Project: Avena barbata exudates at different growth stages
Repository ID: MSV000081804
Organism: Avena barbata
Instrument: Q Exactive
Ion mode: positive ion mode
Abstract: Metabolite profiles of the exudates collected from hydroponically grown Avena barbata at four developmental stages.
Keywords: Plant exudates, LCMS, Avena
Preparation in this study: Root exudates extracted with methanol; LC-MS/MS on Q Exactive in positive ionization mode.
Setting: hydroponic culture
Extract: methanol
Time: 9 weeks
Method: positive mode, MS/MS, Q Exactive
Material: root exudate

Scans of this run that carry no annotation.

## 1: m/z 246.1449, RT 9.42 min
{"Mz": [228.135, 229.119, 183.114, 104.993, 118.087, 229.142, 205.070, 72.082, 246.146, 86.097, 84.045, 83.087, 182.130, 101.072, 83.061, 211.109, 133.061, 147.066, 230.122, 129.056, 211.134],
 "intensity": [1000, 575, 445, 176, 174, 125, 105, 99, 85, 80, 72, 60, 58, 55, 55, 47, 44, 38, 36, 35, 35]}

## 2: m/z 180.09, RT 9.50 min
{"Mz": [116.987, 98.976, 134.997, 158.013, 140.002, 153.008, 120.066, 180.087, 85.029],
 "intensity": [1000, 828, 761, 144, 93, 81, 65, 57, 33]}

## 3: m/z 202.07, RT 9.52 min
{"Mz": [202.069, 143.032, 177.981, 58.066, 159.971, 179.979, 118.968, 74.061, 102.092, 178.983, 114.056, 116.071],
 "intensity": [1000, 764, 335, 131, 108, 88, 78, 36, 32, 30, 27, 23]}

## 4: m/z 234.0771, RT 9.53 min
{"Mz": [234.078, 144.994, 112.074, 217.108, 86.061, 198.077],
 "intensity": [1000, 699, 185, 59, 33, 23]}

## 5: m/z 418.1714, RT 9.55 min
{"Mz": [418.173, 256.119, 60.045, 90.056, 85.029, 71.087, 149.024, 86.098, 85.102, 257.123, 238.110, 177.055, 127.040, 203.140, 145.050],
 "intensity": [1000, 425, 309, 60, 50, 41, 39, 38, 29, 29, 27, 15, 15, 14, 14]}

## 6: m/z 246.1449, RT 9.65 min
{"Mz": [147.077, 246.146, 72.082, 130.050, 229.119, 104.993, 228.135, 229.144, 205.069, 211.134, 129.055],
 "intensity": [1000, 373, 323, 158, 109, 102, 57, 53, 51, 39, 31]}

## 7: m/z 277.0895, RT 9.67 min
{"Mz": [277.090, 146.022, 104.993, 157.050, 155.032, 129.103, 143.118, 171.113, 72.082, 157.098, 203.093],
 "intensity": [1000, 545, 312, 101, 70, 42, 22, 18, 18, 18, 17]}

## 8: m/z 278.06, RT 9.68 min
{"Mz": [146.022, 104.993, 149.024, 155.032, 157.050, 57.071],
 "intensity": [1000, 451, 393, 144, 72, 41]}

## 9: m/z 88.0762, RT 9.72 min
{"Mz": [88.077, 72.082, 70.066, 72.045],
 "intensity": [1000, 343, 254, 80]}

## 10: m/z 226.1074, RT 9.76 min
{"Mz": [60.046, 226.108, 90.056, 107.050, 147.045, 190.087],
 "intensity": [1000, 376, 124, 47, 36, 36]}

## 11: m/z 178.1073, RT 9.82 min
{"Mz": [178.108, 132.103, 88.022, 149.024, 114.092, 118.087, 88.076, 160.097, 133.106],
 "intensity": [1000, 724, 118, 92, 66, 42, 39, 34, 25]}

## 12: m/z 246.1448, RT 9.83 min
{"Mz": [147.077, 246.146, 72.082, 104.993, 130.051, 229.119, 229.144, 83.086, 211.133, 228.135, 133.061, 129.055, 205.070, 148.081],
 "intensity": [1000, 380, 335, 174, 163, 117, 106, 70, 68, 63, 60, 48, 41, 33]}

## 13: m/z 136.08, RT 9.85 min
{"Mz": [136.076, 91.055, 119.050, 92.058, 89.080, 120.053],
 "intensity": [1000, 818, 646, 55, 44, 38]}

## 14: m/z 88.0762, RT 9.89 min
{"Mz": [88.077, 72.082, 70.066, 72.045],
 "intensity": [1000, 438, 287, 74]}

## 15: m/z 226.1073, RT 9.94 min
{"Mz": [60.046, 226.108, 90.056, 107.050, 147.045, 190.087],
 "intensity": [1000, 361, 109, 44, 43, 35]}

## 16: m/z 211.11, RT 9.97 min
{"Mz": [211.106, 166.085, 194.043, 152.048, 90.092, 150.089, 52.899, 167.088],
 "intensity": [1000, 711, 97, 71, 43, 36, 28, 25]}

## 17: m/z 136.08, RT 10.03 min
{"Mz": [136.076, 91.055, 119.050, 92.059, 120.053, 118.066],
 "intensity": [1000, 776, 627, 50, 41, 31]}

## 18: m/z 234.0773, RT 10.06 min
{"Mz": [234.078, 144.994, 112.074, 86.061, 217.108, 198.077],
 "intensity": [1000, 712, 166, 51, 42, 28]}

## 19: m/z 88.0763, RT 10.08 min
{"Mz": [88.077, 72.082, 70.066, 72.045],
 "intensity": [1000, 366, 229, 76]}

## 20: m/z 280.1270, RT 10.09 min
{"Mz": [280.128, 149.024, 183.075, 150.027, 57.071, 138.053, 209.090, 238.040, 191.080, 158.997, 256.050],
 "intensity": [1000, 508, 154, 68, 62, 50, 33, 31, 25, 25, 20]}

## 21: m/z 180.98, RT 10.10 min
{"Mz": [116.987, 98.976, 134.997, 136.076, 165.055, 123.045, 158.013, 147.045, 140.002, 153.008, 119.050, 120.066],
 "intensity": [1000, 907, 808, 659, 490, 156, 133, 101, 92, 77, 65, 47]}

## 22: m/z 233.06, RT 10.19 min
{"Mz": [233.064, 144.994, 133.061, 72.082, 112.074, 215.103, 217.108, 134.065, 73.085, 87.056],
 "intensity": [1000, 216, 193, 192, 50, 40, 16, 16, 13, 8]}

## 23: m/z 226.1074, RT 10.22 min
{"Mz": [60.046, 226.107, 90.056, 190.087, 208.097, 107.050],
 "intensity": [1000, 344, 118, 53, 47, 45]}

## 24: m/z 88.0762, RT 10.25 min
{"Mz": [88.077, 72.082, 70.066, 72.046],
 "intensity": [1000, 306, 240, 75]}

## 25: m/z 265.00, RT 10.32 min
{"Mz": [241.988, 223.978, 256.004],
 "intensity": [1000, 408, 325]}

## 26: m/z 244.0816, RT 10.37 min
{"Mz": [130.051, 226.072, 97.029, 180.066, 244.081, 227.103, 226.119, 84.045, 227.075, 116.072, 208.061, 142.051, 226.181, 131.054, 162.056],
 "intensity": [1000, 731, 316, 220, 177, 154, 143, 73, 67, 62, 50, 50, 33, 32, 31]}

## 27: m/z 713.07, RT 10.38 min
{"Mz": [285.048, 338.052, 179.041, 177.044, 340.048, 287.045, 283.051, 336.055, 181.038, 342.045, 393.053, 232.045, 289.042, 391.055, 446.053, 230.048],
 "intensity": [1000, 679, 669, 605, 558, 550, 390, 153, 136, 102, 93, 77, 68, 50, 49, 46]}

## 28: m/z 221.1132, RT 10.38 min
{"Mz": [74.061, 120.066, 203.103, 221.113, 159.077, 130.051, 174.077, 158.013, 160.061, 175.087, 102.056, 98.976, 56.051, 116.987, 205.159, 134.997, 132.066, 140.003],
 "intensity": [1000, 427, 393, 192, 112, 71, 70, 66, 62, 58, 58, 56, 53, 48, 47, 40, 39, 36]}

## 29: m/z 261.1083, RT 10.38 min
{"Mz": [243.098, 261.109, 213.088, 244.102, 225.088],
 "intensity": [1000, 460, 103, 81, 58]}

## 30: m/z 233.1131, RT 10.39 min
{"Mz": [104.071, 86.061, 233.114, 130.051, 215.104, 84.045, 74.061, 217.108, 216.087, 170.082, 133.061, 72.082, 174.077],
 "intensity": [1000, 255, 151, 148, 101, 74, 71, 68, 65, 57, 50, 40, 33]}

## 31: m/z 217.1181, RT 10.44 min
{"Mz": [70.066, 217.121, 106.051, 173.081, 84.045, 155.071, 116.071, 111.045, 199.073],
 "intensity": [1000, 482, 194, 113, 85, 79, 53, 51, 46]}

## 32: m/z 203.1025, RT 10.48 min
{"Mz": [116.071, 203.104, 60.046, 185.093, 186.078, 70.066, 157.050, 144.066, 126.056, 157.098, 158.082, 154.050, 106.051],
 "intensity": [1000, 613, 238, 140, 126, 88, 60, 47, 44, 44, 44, 41, 40]}

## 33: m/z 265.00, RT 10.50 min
{"Mz": [241.988, 223.978, 256.004],
 "intensity": [1000, 456, 318]}

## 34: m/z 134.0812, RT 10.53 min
{"Mz": [88.077, 74.061, 134.082, 58.066, 70.066, 74.025, 116.071, 56.051],
 "intensity": [1000, 479, 294, 174, 111, 94, 86, 39]}

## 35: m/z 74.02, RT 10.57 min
{"Mz": [56.051, 57.071],
 "intensity": [1000, 98]}

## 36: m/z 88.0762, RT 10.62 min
{"Mz": [88.077, 70.066, 72.082, 72.045, 58.066],
 "intensity": [1000, 247, 167, 78, 8]}

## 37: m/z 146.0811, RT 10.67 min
{"Mz": [146.082, 82.066, 100.077, 128.071, 55.055, 86.061, 123.965, 84.045, 130.050, 60.045, 88.040, 101.072, 87.045],
 "intensity": [1000, 571, 360, 314, 68, 61, 55, 51, 45, 40, 38, 28, 26]}

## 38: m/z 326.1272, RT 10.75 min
{"Mz": [264.109, 98.985, 144.066, 174.993, 204.087, 251.001, 218.103, 265.113, 246.098, 172.062, 102.055, 116.071],
 "intensity": [1000, 556, 308, 278, 194, 116, 105, 78, 56, 47, 36, 33]}

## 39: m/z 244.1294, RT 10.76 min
{"Mz": [227.104, 226.120, 116.071, 203.053, 173.093, 244.130, 70.066, 72.082, 84.046, 209.092, 226.181, 228.107, 181.098, 184.091, 83.062],
 "intensity": [1000, 998, 497, 465, 194, 137, 92, 88, 86, 82, 64, 60, 38, 32, 31]}

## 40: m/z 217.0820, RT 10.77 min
{"Mz": [199.072, 181.062, 151.051, 169.061, 173.082, 155.071, 217.083, 111.045, 137.071, 163.051, 153.067, 129.055, 130.033, 182.065, 200.076, 109.077],
 "intensity": [1000, 668, 440, 300, 294, 206, 171, 117, 73, 64, 59, 58, 52, 31, 31, 31]}

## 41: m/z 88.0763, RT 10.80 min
{"Mz": [88.077, 70.066, 72.082, 72.046],
 "intensity": [1000, 249, 214, 80]}

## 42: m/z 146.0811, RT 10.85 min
{"Mz": [146.082, 82.066, 100.076, 128.071, 123.965, 60.046, 84.045, 130.050, 55.055, 129.067, 86.061, 106.051, 101.072, 130.087, 83.070, 88.040],
 "intensity": [1000, 508, 364, 330, 101, 79, 61, 59, 56, 43, 43, 40, 30, 18, 16, 15]}

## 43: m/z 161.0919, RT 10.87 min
{"Mz": [161.093, 90.056, 115.087, 143.082, 86.061, 87.045, 144.067, 88.077, 72.046, 143.119, 72.082, 74.097],
 "intensity": [1000, 725, 146, 105, 54, 43, 38, 31, 30, 27, 26, 23]}

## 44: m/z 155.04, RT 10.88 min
{"Mz": [149.972, 131.962, 155.043, 95.061, 69.962, 112.038],
 "intensity": [1000, 658, 119, 117, 61, 48]}

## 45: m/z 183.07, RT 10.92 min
{"Mz": [136.076, 134.998, 116.987, 101.951, 98.976, 165.055, 160.046, 142.035, 112.038, 137.972, 118.983, 119.020, 117.990, 99.980, 136.001, 137.002, 136.993, 105.034, 100.972, 119.961, 123.044, 179.965],
 "intensity": [1000, 985, 797, 683, 659, 654, 645, 562, 509, 443, 302, 279, 267, 265, 213, 195, 161, 160, 159, 155, 137, 126]}

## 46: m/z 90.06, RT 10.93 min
{"Mz": [72.082, 72.045, 73.085],
 "intensity": [1000, 251, 93]}

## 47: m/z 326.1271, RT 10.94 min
{"Mz": [264.109, 98.985, 144.066, 174.993, 204.088, 251.001, 218.103, 265.112, 246.098, 172.061, 116.071, 102.056, 326.129],
 "intensity": [1000, 443, 315, 255, 184, 107, 79, 71, 57, 53, 37, 34, 32]}

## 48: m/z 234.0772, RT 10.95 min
{"Mz": [234.078, 144.993, 217.107, 112.074, 128.071, 174.077, 173.082, 171.027, 88.022],
 "intensity": [1000, 725, 223, 177, 70, 52, 49, 38, 24]}

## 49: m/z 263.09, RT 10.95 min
{"Mz": [104.993, 217.083, 263.090, 204.051, 200.056, 218.067, 133.061, 246.062, 158.046, 174.077, 235.093, 204.088, 218.086, 148.061, 180.979, 198.989, 205.056],
 "intensity": [1000, 908, 853, 694, 369, 312, 132, 119, 90, 83, 71, 66, 56, 54, 54, 49, 46]}

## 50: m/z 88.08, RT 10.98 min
{"Mz": [88.077, 72.082, 70.066, 72.045],
 "intensity": [1000, 346, 243, 84]}

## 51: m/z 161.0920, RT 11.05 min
{"Mz": [90.056, 161.093, 115.087, 86.061, 143.082],
 "intensity": [1000, 526, 197, 97, 30]}

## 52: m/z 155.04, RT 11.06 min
{"Mz": [149.973, 131.962, 155.043, 95.061, 69.962, 112.038, 58.066],
 "intensity": [1000, 595, 138, 93, 61, 54, 31]}

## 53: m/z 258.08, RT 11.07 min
{"Mz": [235.061, 217.050, 116.071, 164.023, 253.071, 236.064, 182.034],
 "intensity": [1000, 276, 113, 81, 81, 41, 36]}

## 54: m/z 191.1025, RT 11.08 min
{"Mz": [120.066, 173.093, 191.103, 130.051, 74.061, 102.056, 159.077, 145.098],
 "intensity": [1000, 172, 154, 152, 115, 78, 40, 37]}

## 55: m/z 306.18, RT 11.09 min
{"Mz": [190.156, 104.108, 306.178, 173.129, 235.061, 246.146, 219.175, 175.023, 217.050, 263.172, 191.159, 236.064, 90.056],
 "intensity": [1000, 803, 708, 554, 528, 247, 209, 181, 162, 74, 39, 34, 32]}

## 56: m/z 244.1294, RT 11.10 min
{"Mz": [227.103, 226.119, 116.071, 202.999, 244.130, 127.087, 70.066, 173.093, 155.082, 134.019, 209.092, 169.098, 181.059, 187.109, 228.106, 84.046, 203.053, 141.103, 129.066, 181.098, 226.181, 156.994],
 "intensity": [1000, 918, 493, 343, 298, 250, 239, 228, 225, 137, 110, 102, 97, 73, 68, 68, 67, 66, 64, 62, 58, 56]}

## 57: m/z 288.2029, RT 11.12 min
{"Mz": [288.204, 126.067, 175.120, 271.177, 127.070, 70.066, 161.093, 229.155],
 "intensity": [1000, 979, 141, 70, 44, 43, 31, 30]}

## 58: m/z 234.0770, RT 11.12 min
{"Mz": [234.078, 144.993, 112.074, 217.107, 163.004],
 "intensity": [1000, 704, 175, 54, 21]}

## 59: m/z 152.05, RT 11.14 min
{"Mz": [152.048, 59.074, 58.066, 89.061, 134.061, 125.059],
 "intensity": [1000, 136, 121, 10, 7, 5]}

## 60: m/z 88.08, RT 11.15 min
{"Mz": [88.077, 72.082, 70.066, 72.045],
 "intensity": [1000, 414, 237, 82]}
